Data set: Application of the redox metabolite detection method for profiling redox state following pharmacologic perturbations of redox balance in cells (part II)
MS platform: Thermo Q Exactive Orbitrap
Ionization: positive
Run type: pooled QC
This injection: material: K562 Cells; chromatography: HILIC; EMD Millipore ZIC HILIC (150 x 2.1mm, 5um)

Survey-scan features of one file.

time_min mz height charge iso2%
7.35 363.089 7.6e4 - -
7.35 212.105 7.3e4 - -
7.35 171.100 6.6e4 - -
7.35 263.146 6.4e4 - -
7.35 432.387 4.9e4 - -
7.35 207.174 4.5e4 - -
7.35 100.076 4.4e4 - -
7.35 143.107 3.6e4 - -
7.35 277.179 3.3e4 - -
7.38 206.102 1.6e5 - -
7.38 343.233 9.2e4 - -
7.38 437.132 6.6e4 - -
7.38 204.063 6.5e4 - -
7.38 245.076 4.9e4 - -
7.38 322.294 4.3e4 - -
7.42 188.101 9.3e4 - -
7.42 286.103 7.6e4 - -
7.42 263.075 7.5e4 - -
7.42 145.099 6.1e4 - -
7.42 174.085 6.0e4 - -
7.42 285.069 5.4e4 - -
7.42 429.100 5.1e4 - -
7.42 244.042 4.8e4 - -
7.42 282.002 4.4e4 - -
7.42 153.050 4.1e4 - -
7.42 429.278 4.0e4 - -
7.42 353.990 3.9e4 - -
7.42 261.054 3.9e4 - -
7.42 227.183 3.4e4 - -
7.44 308.133 2.8e4 - -
7.46 175.057 1.8e5 - -
7.46 284.035 6.3e4 - -
7.46 332.008 5.7e4 - -
7.46 394.352 5.5e4 - -
7.46 260.020 4.9e4 - -
7.46 213.159 3.9e4 - -
7.46 112.087 3.9e4 - -
7.46 100.039 3.8e4 - -
7.46 288.019 3.4e4 - -
7.46 177.091 3.4e4 - -
7.46 84.044 3.3e4 - -
7.46 224.164 3.2e4 - -
7.46 157.122 3.1e4 - -
7.46 120.065 2.8e4 - -
7.46 354.284 2.7e4 - -
7.49 229.154 1.5e5 - -
7.49 167.154 3.4e4 - -
7.49 388.253 3.1e4 - -
7.49 127.075 3.1e4 - -
7.53 146.081 1.7e5 - -
7.53 148.097 7.3e4 - -
7.53 447.346 4.7e4 - -
7.53 226.159 4.4e4 - -
7.53 215.094 4.2e4 - -
7.53 143.154 3.8e4 - -
7.53 139.075 2.9e4 - -
7.53 185.117 2.8e4 - -
7.56 274.910 6.5e4 - -
7.56 146.171 4.2e4 - -
7.56 278.202 3.9e4 - -
7.56 157.097 3.4e4 - -
7.56 297.242 3.3e4 - -
7.56 276.143 2.9e4 - -
7.56 546.399 2.9e4 - -
7.56 142.134 2.9e4 - -
7.56 665.464 2.8e4 - -
7.60 212.105 8.2e4 - -
7.60 124.041 4.4e4 - -
7.60 159.168 3.8e4 - -
7.60 465.376 3.7e4 - -
7.60 342.299 3.4e4 - -
7.60 352.320 3.4e4 - -
7.60 289.273 3.4e4 - -
7.60 209.164 3.3e4 - -
7.60 125.107 3.3e4 - -
7.60 416.372 3.0e4 - -
7.64 172.096 5.7e4 - -
7.64 166.975 5.6e4 - -
7.64 324.216 5.3e4 - -
7.64 268.893 4.6e4 - -
7.64 492.404 4.0e4 - -
7.64 168.977 4.0e4 - -
7.64 285.181 3.9e4 - -
7.64 289.248 3.7e4 - -
7.64 232.979 3.6e4 - -
7.64 198.185 3.6e4 - -
7.64 117.138 3.4e4 - -
7.64 459.414 3.2e4 - -
7.67 186.944 1.4e5 - -
7.67 202.921 1.0e5 - -
7.67 162.929 8.4e4 - -
7.67 226.936 6.0e4 - -
7.67 120.972 5.6e4 - -
7.67 212.086 5.2e4 - -
7.67 196.979 4.6e4 - -
7.67 278.011 4.2e4 - -
7.67 183.101 4.1e4 - -
7.67 153.127 3.7e4 - -
7.67 290.034 3.2e4 - -
7.67 96.957 2.9e4 - -
7.67 159.065 2.6e4 - -
7.71 122.006 5.7e4 - -
7.71 265.179 4.5e4 - -
7.71 274.056 4.5e4 - -
7.71 136.950 4.4e4 - -
7.71 102.091 3.0e4 - -
7.75 149.060 4.6e4 - -
7.75 156.138 4.1e4 - -
7.75 362.022 3.3e4 - -
7.75 561.472 3.3e4 - -
7.75 357.282 3.2e4 - -
7.78 236.014 9.5e4 - -
7.78 212.105 7.6e4 - -
7.78 385.128 6.6e4 - -
7.78 287.221 4.7e4 - -
7.78 365.206 4.5e4 - -
7.78 185.165 4.3e4 - -
7.78 197.975 4.1e4 - -
7.78 758.218 3.9e4 - -
7.78 253.102 3.5e4 - -
7.78 445.119 3.4e4 - -
7.78 372.101 3.1e4 - -
7.78 233.174 2.7e4 - -
7.82 144.102 1.9e5 - -
7.82 198.089 1.1e5 - -
7.82 810.131 9.4e4 - -
7.82 202.082 7.0e4 - -
7.82 168.946 6.9e4 - -
7.82 147.022 3.9e4 - -
7.82 262.143 3.4e4 - -
7.82 91.054 3.2e4 - -
7.82 227.200 3.1e4 - -
7.82 157.122 2.8e4 - -
7.86 156.102 8.3e4 - -
7.86 177.001 6.3e4 - -
7.86 186.160 6.1e4 - -
7.86 197.089 5.8e4 - -
7.89 212.105 6.7e4 - -
7.93 180.086 1.6e5 - -
7.93 198.983 8.1e4 - -
7.93 210.997 7.8e4 - -
7.93 188.035 6.5e4 - -
7.93 244.066 5.7e4 - -
7.93 243.032 5.7e4 - -
7.93 238.975 4.9e4 - -
7.93 214.960 4.8e4 - -
7.93 127.039 4.5e4 - -
7.93 216.993 3.5e4 - -
7.93 274.091 3.0e4 - -
7.93 322.294 2.8e4 - -
7.97 192.978 8.6e4 - -
7.97 154.134 8.6e4 - -
7.97 173.092 8.3e4 - -
7.97 198.097 7.3e4 - -
7.97 212.084 7.0e4 - -
7.97 101.107 6.9e4 - -
7.97 146.172 6.3e4 - -
7.97 125.038 6.1e4 - -
7.97 139.018 5.6e4 - -
7.97 124.041 5.5e4 - -
7.97 145.049 5.2e4 - -
7.97 492.404 4.3e4 - -
7.97 432.387 4.3e4 - -
7.97 117.138 4.2e4 - -
7.97 286.212 3.8e4 - -
7.97 312.227 3.8e4 - -
7.97 526.430 3.7e4 - -
7.97 394.352 3.6e4 - -
7.97 289.248 3.4e4 - -
7.97 273.253 3.4e4 - -
7.97 464.143 3.1e4 - -
7.97 148.172 2.9e4 - -
7.97 85.028 2.8e4 - -
7.97 113.060 2.7e4 - -
8.00 234.982 6.5e4 - -
8.00 212.999 5.1e4 - -
8.00 297.242 3.1e4 - -
8.00 144.175 3.0e4 - -
8.00 196.979 2.7e4 - -
8.00 158.117 2.7e4 - -
8.00 358.200 2.6e4 - -
8.04 170.117 4.0e4 - -
8.04 275.090 3.5e4 - -
8.04 167.154 3.3e4 - -
8.08 164.067 1.0e5 - -
8.08 170.964 9.0e4 - -
8.08 168.076 6.7e4 - -
8.08 230.972 6.2e4 - -
8.08 197.153 4.1e4 - -
8.08 277.179 4.1e4 - -
8.08 213.159 3.8e4 - -
8.08 142.134 3.5e4 - -
8.08 233.174 2.9e4 - -
8.11 100.024 4.7e4 - -
8.11 663.452 3.8e4 - -
8.11 177.091 3.7e4 - -
8.11 73.065 2.9e4 - -
8.15 247.078 1.3e5 - -
8.15 247.057 7.8e4 - -
8.15 684.200 4.1e4 - -
8.15 177.148 3.5e4 - -
8.15 198.149 2.7e4 - -
8.15 432.237 2.7e4 - -
8.15 188.091 2.6e4 - -
8.18 283.174 4.0e4 - -
8.18 155.118 3.8e4 - -
8.18 333.334 3.3e4 - -
8.18 203.102 3.2e4 - -
8.18 157.097 3.1e4 - -
8.18 131.085 3.1e4 - -
8.22 403.982 8.2e4 - -
8.22 212.105 8.1e4 - -
8.22 402.948 5.4e4 - -
8.22 101.060 3.6e4 - -
8.22 183.101 3.4e4 - -
8.22 127.075 2.6e4 - -
8.26 637.002 9.5e4 - -
8.26 397.978 9.2e4 - -
8.26 702.948 8.9e4 - -
8.26 378.942 5.9e4 - -
8.26 229.957 5.0e4 - -
8.26 142.086 4.9e4 - -
8.26 272.999 4.7e4 - -
8.26 358.294 4.2e4 - -
8.26 214.180 3.6e4 - -
8.26 207.174 3.6e4 - -
8.26 419.960 3.6e4 - -
8.26 153.127 3.3e4 - -
8.29 384.950 1.6e5 - -
8.29 680.966 1.5e5 1 -
8.29 382.000 1.1e5 - -
8.29 323.012 9.8e4 - -
8.29 230.026 7.2e4 - -
8.29 203.015 6.8e4 - -
8.29 574.057 6.7e4 - -
8.29 521.013 6.7e4 - -
8.29 148.097 5.4e4 - -
8.29 278.202 5.0e4 - -
8.29 364.062 5.0e4 - -
8.29 106.086 4.9e4 - -
8.29 221.042 4.8e4 - -
8.29 423.027 4.5e4 - -
8.29 182.081 4.0e4 - -
8.29 125.096 3.8e4 - -
8.29 197.153 3.5e4 - -
8.29 174.992 3.5e4 - -
8.29 186.149 3.5e4 - -
8.29 429.278 3.2e4 - -
8.29 760.581 3.1e4 - -
8.29 306.299 2.7e4 - -
8.33 183.086 1.2e5 - -
8.33 208.045 7.3e4 - -
8.33 182.033 6.4e4 - -
8.33 442.909 4.9e4 - -
8.33 310.310 4.9e4 - -
8.33 148.060 4.5e4 - -
8.33 477.151 4.4e4 - -
8.33 262.143 4.3e4 - -
8.33 420.914 4.2e4 - -
8.33 139.112 3.9e4 - -
8.33 180.102 3.8e4 - -
8.33 209.077 3.7e4 - -
8.33 177.091 3.4e4 - -
8.33 344.315 3.3e4 - -
8.33 256.263 3.1e4 - -
8.33 342.299 3.1e4 - -
8.33 229.199 2.9e4 - -
8.33 124.040 2.8e4 - -
8.37 212.105 1.7e5 - -
8.37 228.144 1.5e5 - -
8.37 253.102 1.1e5 - -
8.37 213.094 1.0e5 - -
8.37 225.071 8.8e4 - -
8.37 190.034 7.9e4 - -
8.37 244.117 7.5e4 - -
8.37 166.107 7.0e4 - -
8.37 364.136 6.4e4 - -
8.37 474.378 6.4e4 - -
8.37 285.183 5.9e4 - -
8.37 228.122 4.8e4 - -
8.37 138.906 4.7e4 - -
8.37 336.325 4.5e4 - -
8.37 174.087 4.4e4 - -
8.37 152.983 4.3e4 - -
8.37 191.110 4.0e4 - -
8.37 297.242 3.6e4 - -
8.37 289.273 3.5e4 - -
8.37 223.063 3.5e4 - -
8.37 194.154 3.4e4 - -
8.37 178.035 3.1e4 - -
8.37 275.175 3.0e4 - -
8.40 257.153 1.9e5 - -
8.40 80.948 1.5e5 - -
8.40 238.092 1.0e5 - -
8.40 220.133 6.5e4 - -
8.40 210.061 6.5e4 - -
8.40 156.984 4.8e4 - -
8.40 146.081 4.5e4 - -
8.40 256.820 4.5e4 - -
8.40 226.107 4.0e4 - -
8.40 176.867 3.9e4 - -
8.40 89.060 3.5e4 - -
8.40 195.088 3.5e4 - -
8.40 142.134 3.0e4 - -
8.40 198.862 2.6e4 - -
8.44 141.006 7.5e4 - -
8.44 292.035 7.4e4 - -
8.44 82.945 6.1e4 - -
8.44 129.066 4.9e4 - -
8.44 198.965 3.6e4 - -
8.44 357.282 3.4e4 - -
8.44 304.175 2.9e4 - -
8.48 168.147 7.7e4 - -
8.48 150.112 6.6e4 - -
8.48 150.026 5.4e4 - -
8.48 463.146 5.3e4 - -
8.48 270.148 4.6e4 - -
8.48 253.179 3.8e4 - -
8.48 283.174 3.2e4 - -
8.48 449.365 2.9e4 - -
8.48 214.180 2.7e4 - -
8.51 183.161 1.1e5 - -
8.51 146.159 7.1e4 - -
8.51 159.168 5.8e4 - -
8.51 274.091 5.3e4 - -
8.51 126.055 4.3e4 - -
8.51 142.948 4.1e4 - -
8.51 157.170 4.0e4 - -
8.51 236.013 3.7e4 - -
8.51 102.091 3.2e4 - -
8.51 401.213 3.2e4 - -
8.51 87.092 2.9e4 - -
8.51 183.138 2.8e4 - -
8.55 146.171 7.2e4 - -
8.55 202.068 5.3e4 - -
8.55 294.032 3.6e4 - -
8.55 164.930 3.5e4 - -
8.55 174.997 3.5e4 - -
8.58 177.054 4.6e4 - -
8.58 125.096 4.2e4 - -
8.58 432.236 2.6e4 - -
8.62 194.102 1.8e5 - -
8.62 219.026 1.6e5 - -
8.62 176.091 1.4e5 - -
8.62 175.119 1.2e5 - -
8.62 261.120 1.2e5 - -
8.62 310.113 1.0e5 - -
8.62 229.079 1.0e5 - -
8.62 263.073 9.8e4 - -
8.62 125.076 9.0e4 - -
8.62 316.187 8.8e4 - -
8.62 205.056 8.5e4 - -
8.62 212.106 8.5e4 - -
8.62 224.037 6.0e4 - -
8.62 212.164 5.2e4 - -
8.62 177.091 3.7e4 - -
8.62 212.143 3.5e4 - -
8.62 207.174 3.2e4 - -
8.62 396.033 2.6e4 - -
8.66 180.086 1.1e5 - -
8.66 251.123 1.1e5 - -
8.66 399.144 7.3e4 - -
8.66 174.127 5.9e4 - -
8.66 153.091 5.3e4 - -
8.66 154.086 5.1e4 - -
8.66 180.062 4.1e4 - -
8.69 138.066 1.1e5 - -
8.69 302.071 1.0e5 - -
8.69 123.117 5.6e4 - -
8.69 170.129 5.6e4 - -
8.69 447.346 5.5e4 - -
8.69 98.984 5.2e4 - -
8.73 165.001 1.5e5 - -
8.73 328.011 1.4e5 - -
8.77 399.031 1.7e5 - -
8.77 132.285 1.6e5 - -
8.77 131.870 1.5e5 - -
8.77 338.050 1.3e5 - -
8.77 612.169 1.2e5 - -
8.77 87.055 1.2e5 - -
8.77 165.051 1.0e5 - -
8.77 309.128 8.2e4 - -
8.77 100.076 6.9e4 - -
8.80 176.029 1.6e5 - -
8.80 97.991 1.6e5 - -
8.80 371.100 1.5e5 - -
8.80 284.106 1.1e5 - -
8.84 170.032 1.9e5 - -
8.84 365.146 1.8e5 - -
8.84 214.056 1.2e5 - -
8.84 210.997 1.0e5 - -
8.87 233.063 1.6e5 - -
8.87 180.086 1.5e5 - -
8.87 83.060 1.1e5 - -
8.87 390.105 5.0e4 - -
8.91 297.056 1.7e5 - -
8.91 261.120 1.5e5 - -
8.91 123.988 1.5e5 - -
8.91 176.091 1.2e5 - -
8.91 237.107 7.0e4 - -
